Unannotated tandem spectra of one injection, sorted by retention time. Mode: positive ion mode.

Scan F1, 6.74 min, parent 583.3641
mass       I
343.1572   19
401.1954   82
415.1766   42
417.1919   19
418.1956   20
558.0179   35
583.3635   999

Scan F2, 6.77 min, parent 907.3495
mass       I
115.0758   16
117.0917   33
175.1355   27
907.3495   999

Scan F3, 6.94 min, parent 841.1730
mass       I
117.0916   10
175.1320   7
305.9808   9
415.0352   8
416.0325   8
417.0342   10
485.1106   11
602.1071   6
841.1725   999

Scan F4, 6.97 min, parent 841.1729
mass       I
99.0798    10
115.0721   9
117.0933   22
175.1347   23
305.9768   14
357.0437   7
359.0357   8
361.0264   14
415.0381   11
416.0395   13
417.0393   13
418.0357   8
420.9914   12
433.0658   8
485.1072   9
486.1164   9
496.3280   7
841.1719   999

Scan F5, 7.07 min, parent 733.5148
mass       I
99.0805    156
117.0915   496
175.1336   343
184.0732   423
186.1246   180
233.1766   262
279.2316   179
438.2889   178
452.2606   248
467.3076   195
496.3298   212
575.5021   378
589.4808   177
591.4996   999
592.5029   408
593.5081   169
636.4447   289
637.4552   154

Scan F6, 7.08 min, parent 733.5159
mass       I
117.0923   347
157.1227   244
175.1328   500
184.0736   435
233.1744   225
377.2453   214
380.2467   238
392.2426   195
409.2715   252
415.9400   206
435.2862   192
438.2891   215
452.2604   340
575.5040   366
591.4974   999
592.5023   410
636.4419   400
637.4471   204

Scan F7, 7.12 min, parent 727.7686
mass       I
108.0854   151
115.0752   212
117.0914   619
137.1086   128
157.1214   196
166.1279   163
175.1336   500
184.0743   999
186.1236   273
233.1742   204
447.2929   161
467.3132   188
525.3558   166
587.4672   189
587.5405   747
588.5441   291
591.4993   281
666.4816   182

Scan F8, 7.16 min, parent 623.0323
mass       I
125.9929   41
289.9415   55
291.9382   38
331.9550   75
333.9506   35
351.9593   59
353.9577   34
393.9711   150
413.9761   84
415.9715   105
455.9874   163
457.9817   49
475.9934   157
477.9879   304
540.0058   770
541.0091   91
558.0157   278
623.0325   999

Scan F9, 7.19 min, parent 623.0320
mass       I
269.9380   41
289.9444   54
331.9528   80
351.9586   60
393.9698   175
413.9747   97
415.9727   98
455.9885   142
457.9812   62
475.9942   159
477.9879   291
478.9880   41
540.0056   859
541.0098   88
558.0146   293
623.0317   999

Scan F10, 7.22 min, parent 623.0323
mass       I
289.9444   42
331.9550   93
351.9612   50
353.9549   37
393.9694   134
413.9768   97
415.9713   100
455.9850   129
457.9849   55
475.9934   158
477.9886   283
478.9935   35
540.0053   777
541.0096   112
558.0159   246
623.0323   999

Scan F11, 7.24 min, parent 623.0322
mass       I
289.9440   41
331.9543   109
333.9497   43
351.9590   55
352.9459   37
353.9568   38
393.9722   171
413.9774   111
415.9719   117
455.9863   144
457.9863   48
475.9924   147
477.9878   273
478.9854   41
540.0060   713
541.0069   88
558.0160   282
623.0321   999

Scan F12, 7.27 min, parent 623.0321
mass       I
287.9461   38
289.9438   44
331.9529   106
333.9524   43
351.9583   70
373.9639   36
393.9705   143
413.9762   107
415.9725   109
455.9863   151
457.9784   46
475.9937   163
477.9883   312
478.9884   40
540.0063   785
541.0089   89
558.0174   259
623.0325   999

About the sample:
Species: Escherichia coli
MS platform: impact HD
Strain: BL21
Genotype: carries pCap05 vector with Akkermansia BGC
Extract: methanol-water (4:1)
Project: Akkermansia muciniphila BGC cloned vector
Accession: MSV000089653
